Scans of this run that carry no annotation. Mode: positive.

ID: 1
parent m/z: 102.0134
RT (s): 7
58.0648 100
60.9838 19
60.9911 10

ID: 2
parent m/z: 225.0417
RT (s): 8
77.0264 4
105.0358 5
120.9988 14
135.0101 6
162.9545 4
192.9964 100
207.0300 18
209.0247 95
211.0083 10

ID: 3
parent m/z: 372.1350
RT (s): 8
73.0502 13
74.0490 5
178.9678 5
205.0162 7
223.9315 8
248.9840 8
249.9857 11
250.9736 8
251.9677 51
265.0259 10
266.0066 21
266.9997 79
267.9961 100
269.9630 4
281.0387 6
281.0512 6
282.0385 5
282.0528 12
327.0075 9
327.0797 16
355.1144 33
355.2061 9
356.0727 80

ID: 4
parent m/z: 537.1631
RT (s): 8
265.0180 22
281.0557 46
282.0479 100
327.9627 8
416.0393 9
504.1089 5

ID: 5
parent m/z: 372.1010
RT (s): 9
73.0490 37
74.0517 19
178.9617 18
206.9850 8
223.9401 18
248.9855 12
249.9908 33
250.9718 32
251.9665 45
265.0167 4
266.0159 13
266.9971 71
267.9941 100
268.0199 4
268.9761 9
282.0415 5
340.0249 25
356.0672 46

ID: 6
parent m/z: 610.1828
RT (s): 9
73.0508 7
147.0670 9
221.0806 26
265.0204 13
266.9941 29
281.0518 19
355.0729 100
400.9797 13

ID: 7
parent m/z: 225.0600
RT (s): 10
111.9847 4
115.0097 4
164.9738 29
166.9839 5
191.0002 23
192.9999 93
209.0298 100

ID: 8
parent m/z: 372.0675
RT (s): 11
73.0487 29
74.0522 16
98.9920 4
150.0428 5
174.9957 4
191.0031 5
192.9761 5
207.0337 6
248.9871 7
249.9790 7
250.9650 5
251.9721 41
265.0272 5
266.0203 8
267.0020 33
267.9963 100
269.9955 7
282.0557 26
355.0971 4
356.0632 28

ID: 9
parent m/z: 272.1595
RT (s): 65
68.0543 12
70.0303 14
70.0675 100
72.0828 4
84.0462 18
84.0825 16
95.0611 9
98.0562 10
110.0753 26
112.0922 11
115.0909 11
153.0927 9
173.0886 10
177.0941 10
214.1140 11
232.1438 8
237.1396 15
254.1654 12

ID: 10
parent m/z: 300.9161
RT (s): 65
60.0603 11
70.0292 5
70.0670 100
83.0621 5
84.0472 31
84.0760 13
84.0861 13
95.0626 10
97.0735 7
110.0749 15
112.0856 23
125.0725 12
126.0577 4
127.0850 4
152.0785 7
164.1121 14
169.1028 7
176.1161 19
194.1275 20
214.1195 31
237.1309 22
283.0388 6
283.1813 18
289.1604 12

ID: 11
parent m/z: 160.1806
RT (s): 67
55.9385 20
56.9420 39
72.0822 100
72.9386 9
84.0810 10
86.1020 8
97.9699 9
126.1253 22

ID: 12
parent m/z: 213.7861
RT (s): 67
54.0338 5
55.9362 12
57.0724 5
66.0361 5
68.0414 8
68.0524 11
70.0659 100
81.0490 12
83.0624 15
84.0823 9
93.0466 29
108.0539 10
110.0753 40
112.0896 16
126.0608 11
153.0822 12
173.0978 13
197.1030 5

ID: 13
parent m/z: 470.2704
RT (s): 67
70.0642 8
84.0829 7
98.0953 3
110.0700 3
154.0799 4
169.0600 4
198.1108 2
216.1143 11
216.1322 14
232.1257 22
234.1348 12
291.1771 11
291.1906 8
434.2261 10
434.2540 23
470.2638 100

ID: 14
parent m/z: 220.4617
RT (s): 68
60.0607 13
70.0266 13
70.0672 100
84.0792 8
84.0861 7
88.0423 7
97.0803 10
109.9591 8
110.0712 20
110.9639 5
112.0846 5
122.0722 11
125.0685 11
137.0237 6
139.9758 9
158.0963 22
184.9632 17
198.0750 11

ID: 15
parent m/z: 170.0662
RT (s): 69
66.0199 11
68.9842 100
69.9858 4
86.9938 17
110.0082 11
111.0124 6

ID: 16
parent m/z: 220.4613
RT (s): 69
56.0510 7
68.0485 8
69.9837 18
70.0662 57
71.0727 13
81.0441 6
83.0619 8
83.9826 4
108.9588 16
109.9630 100
110.9575 42
110.9663 10
127.9672 26
139.9745 64
140.9728 27
155.9699 23
156.9700 8
183.9624 69
184.9611 54
201.9672 4

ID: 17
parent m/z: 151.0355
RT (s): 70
66.0212 31
68.9842 100
82.0145 6
110.0090 19

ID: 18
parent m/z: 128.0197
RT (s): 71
66.0215 23
68.9844 100
82.0154 4
86.9941 7
110.0099 10

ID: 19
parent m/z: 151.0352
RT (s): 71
66.0210 33
68.9843 100
82.0152 7
110.0094 18

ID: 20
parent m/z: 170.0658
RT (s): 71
66.0203 11
68.9838 100
69.9836 4
86.9940 23
110.0084 9

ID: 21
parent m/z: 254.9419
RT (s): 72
54.9406 4
55.9486 7
68.9852 5
95.9253 22
108.9602 5
120.9484 4
138.9771 7
139.9147 100
144.9224 5
156.9662 4
157.9252 13
169.9244 40
172.9411 5
182.9631 6
188.9173 6
213.9157 24
222.8922 9
223.8817 5
223.9480 4
230.8974 5
240.9019 7

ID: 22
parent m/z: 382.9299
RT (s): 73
84.9622 7
108.9618 7
134.9599 10
178.9472 36
178.9571 7
180.9520 26
181.9528 7
182.9648 22
186.1110 7
188.9248 9
198.9428 10
220.9127 8
222.9430 100
223.9393 14
224.9510 6
225.9438 18
240.9501 9
246.9725 6
262.9130 6
286.9044 9
304.8906 21
304.9037 7
305.8853 7
305.8964 22
308.8365 21
328.8911 9
330.1581 14
336.9247 72

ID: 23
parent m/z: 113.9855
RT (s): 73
54.9399 68
68.9827 28
69.0531 22
71.9421 100
82.0432 9
82.0508 9
96.0618 5

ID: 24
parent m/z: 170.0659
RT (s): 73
66.0205 14
68.9845 100
86.9942 18
110.0090 13
111.0135 5
129.0381 5

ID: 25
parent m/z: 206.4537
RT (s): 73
68.0601 14
84.0811 22
102.9456 34
104.9425 33
120.9519 18
123.9255 17
126.9283 62
127.9269 20
128.9250 20
130.9893 16
132.9518 26
137.9344 21
142.9240 92
143.9218 52
144.9211 90
144.9365 30
145.9320 20
146.9359 44
159.8983 35
160.8947 18
160.9302 100
160.9430 18
161.9320 21
162.9275 70
164.9168 14
170.9352 27
188.9249 42
202.9292 24

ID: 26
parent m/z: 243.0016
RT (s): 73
65.9732 11
102.9432 40
108.9616 23
109.9636 37
110.0723 22
118.9204 21
120.9538 32
136.9318 23
138.9686 17
139.9747 37
142.9235 63
144.9210 55
144.9378 32
155.9690 15
156.0791 17
160.9308 53
162.9336 21
176.9102 18
177.9186 15
178.9931 17
182.9619 17
183.9628 69
188.9265 100
201.9758 24
206.9382 21
222.8864 66
224.8880 68
240.8994 24

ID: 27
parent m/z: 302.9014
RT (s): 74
70.0680 30
108.9612 15
118.9216 29
120.9553 13
122.9486 18
138.9747 14
142.9233 15
143.9258 13
158.8957 22
176.9221 19
182.9170 15
182.9714 15
183.9063 30
184.9057 33
184.9197 15
185.9301 17
190.9261 14
194.9908 51
200.9187 14
202.9198 16
222.8900 100
227.8868 15
236.8797 17
238.8702 45
254.8627 39
256.8810 14
262.8756 20
294.8531 13

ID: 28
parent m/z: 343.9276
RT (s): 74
110.0729 11
118.9114 4
118.9345 4
156.0739 5
158.9026 18
182.9078 13
212.9191 10
216.8850 8
223.8950 8
234.8849 8
238.8668 100
243.8572 8
244.2047 8
254.8782 4
256.8740 63
261.8763 9
263.8601 11
274.8801 9
294.8289 7
294.8465 7
302.8694 15
324.8310 10
329.8452 7

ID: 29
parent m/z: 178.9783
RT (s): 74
56.9650 5
59.0707 11
68.9856 72
84.0832 7
86.9939 25
102.9424 100
104.9412 7
110.0738 25
114.9888 23
118.9209 88
119.9379 16
120.9539 69
130.9491 16
133.9399 4
142.9216 80
160.8975 14
160.9328 14
160.9830 9
160.9927 7
162.9303 14

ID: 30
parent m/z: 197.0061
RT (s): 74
67.0477 7
68.9867 12
80.9747 6
82.0708 8
95.0001 12
98.0620 11
98.9843 11
102.9427 100
111.9475 12
112.0274 9
118.9191 49
120.9530 62
142.9180 25
142.9267 15
143.9187 20
143.9341 10
144.9172 37
146.9368 21
148.9592 35
151.9361 10
160.8912 7
160.9789 18

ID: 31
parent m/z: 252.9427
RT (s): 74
102.9430 65
103.9481 47
118.9193 61
120.9596 54
126.9256 50
133.8983 20
136.9346 89
142.9220 57
144.9259 79
160.9362 34
162.9204 17
163.9081 48
169.0676 18
172.9189 51
175.1232 18
177.9138 41
182.8983 18
186.9225 19
188.9296 100
189.0898 28
217.0867 30
222.8897 81
223.8859 25
224.8807 51
224.8967 41
234.9015 23
235.1344 21
236.0184 70

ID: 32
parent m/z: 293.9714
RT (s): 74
56.0528 5
70.0665 4
102.9356 5
118.9215 9
120.9550 5
126.9262 26
136.9276 6
138.9636 11
142.9219 34
144.9367 24
160.9011 12
160.9319 22
160.9404 8
182.9050 4
188.9064 4
188.9266 100
188.9491 4
195.9841 4
195.9916 9
200.8987 6
200.9214 7
206.9377 22
234.9304 53
239.8696 5
252.9448 17

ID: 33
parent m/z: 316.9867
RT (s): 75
102.9439 5
118.9177 11
120.9560 14
126.9275 17
136.9340 26
138.0501 5
142.9230 13
144.9400 24
160.9337 14
180.9778 10
182.9099 46
188.9272 57
200.9183 100
202.0756 5
210.9181 6
218.9291 56
219.0269 8
219.0875 6
234.9344 46
236.9449 8
262.8819 12
316.9895 8

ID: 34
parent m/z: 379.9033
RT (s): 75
222.8892 42
240.9038 32
284.8458 10
302.8548 100
320.8617 70
338.8742 60
356.8874 9

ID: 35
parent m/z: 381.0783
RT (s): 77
80.9501 7
82.9439 10
112.8894 5
114.8978 9
164.9294 100
186.9091 5
196.8761 13
202.8881 16
203.0509 9
203.0650 5
205.0629 9
224.9417 5
313.0461 9

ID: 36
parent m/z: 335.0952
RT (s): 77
80.9482 5
96.9209 2
96.9266 2
118.0879 2
140.0740 1
154.8763 9
156.0500 3
164.9348 1
203.0524 5
219.0371 2
277.0891 24
317.0597 2
317.0844 10
335.0929 100

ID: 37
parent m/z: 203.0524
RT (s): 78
56.0510 3
70.0669 10
71.0626 1
115.0869 2
116.0746 3
144.0648 3
144.0989 15
185.1037 6
203.0511 100

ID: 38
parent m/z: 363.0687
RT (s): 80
72.0439 1
72.0828 1
84.0462 2
99.0412 1
118.0883 5
128.0710 2
130.0599 3
140.0695 1
180.1176 1
180.9719 1
216.1001 1
247.0879 3
266.1069 3
305.0815 7
345.1301 2
363.0715 100

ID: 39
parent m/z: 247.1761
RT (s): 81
58.0675 12
59.0750 8
70.0665 61
72.0822 7
112.0872 22
118.0863 100
130.0976 35

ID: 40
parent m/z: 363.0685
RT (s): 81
70.0674 4
72.0808 21
73.0817 3
73.0885 3
84.0416 2
85.0304 5
85.0870 1
97.0332 5
98.9878 2
118.0878 28
119.0869 8
130.0912 3
158.0841 6
159.0259 5
162.1044 2
185.0354 2
196.0555 3
226.0626 4
227.0780 4
228.0477 2
228.0839 20
231.0808 21
233.1158 6
246.0995 2
271.0353 8
283.1637 8
363.0674 100

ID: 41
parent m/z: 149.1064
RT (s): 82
53.0421 8
65.0407 4
66.0365 36
67.0312 2
67.0562 5
79.0549 2
80.0513 45
107.0613 8
121.0769 28
131.0616 2
132.0685 3
133.0765 9
134.0836 14
147.0919 8
149.1073 100

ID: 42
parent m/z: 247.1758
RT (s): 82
55.0574 14
58.0683 12
59.0758 8
70.0670 50
72.0826 60
112.0861 16
118.0855 100
130.0974 25

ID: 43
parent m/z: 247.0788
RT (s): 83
55.0571 20
70.0664 10
72.0824 100
112.0871 5
118.0861 51
130.0987 8
247.0782 20

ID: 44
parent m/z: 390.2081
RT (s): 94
91.0545 6
103.0535 5
110.0736 4
121.0647 100
138.0910 32
156.0753 5
181.1329 6
211.1430 6
225.1340 5
306.1820 11
372.1779 5

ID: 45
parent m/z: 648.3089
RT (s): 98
132.1015 4
212.1270 4
230.1386 19
248.1494 7
258.1332 33
276.1440 100
294.1548 43
355.1595 5

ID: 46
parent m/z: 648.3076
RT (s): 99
132.1016 4
212.1261 5
230.1380 20
248.1476 8
258.1315 32
276.1438 100
294.1541 49

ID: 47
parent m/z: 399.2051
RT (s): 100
86.0979 77
87.1006 39
116.0665 4
132.1031 100
133.1058 49
137.0420 4
153.0264 4
250.1097 4
381.1257 5
381.2072 7
399.2053 8

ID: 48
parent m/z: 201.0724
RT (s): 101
56.0533 100
56.9697 4
68.0526 19
70.0700 34
83.0593 16
84.0440 37
86.0933 16
98.0311 12

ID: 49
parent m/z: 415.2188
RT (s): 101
70.0673 17
84.0448 6
86.0979 5
132.1013 5
144.1017 9
173.0947 5
181.0967 48
190.1045 4
209.0918 100
213.1246 5
226.1206 11
284.1251 17

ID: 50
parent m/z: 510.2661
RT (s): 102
110.0683 5
152.0803 8
167.0928 5
173.0912 11
179.0929 6
195.0899 11
197.1063 12
207.0882 10
208.0732 16
225.0978 100
286.1762 5
292.1752 5
320.1763 5
338.1798 100
426.1897 7
492.1446 7
510.2623 25

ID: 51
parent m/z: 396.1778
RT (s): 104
55.0572 5
72.0831 15
86.0982 5
91.0537 9
119.0481 12
132.1014 5
135.0292 7
136.0767 100
142.0872 4
162.0659 6
182.1134 6
195.1090 9
200.1272 14
218.0652 6
228.1238 19
235.1414 46
246.1273 16
254.1544 5
263.1409 11
264.0683 7
264.1353 4
297.1085 15
332.1574 4
351.1696 4
360.1198 9
378.1731 10
396.1766 24

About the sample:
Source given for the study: vinegar
MS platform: Agilent 5977B,  TripleTOF5600
Material: commercial vinegar
Dataset: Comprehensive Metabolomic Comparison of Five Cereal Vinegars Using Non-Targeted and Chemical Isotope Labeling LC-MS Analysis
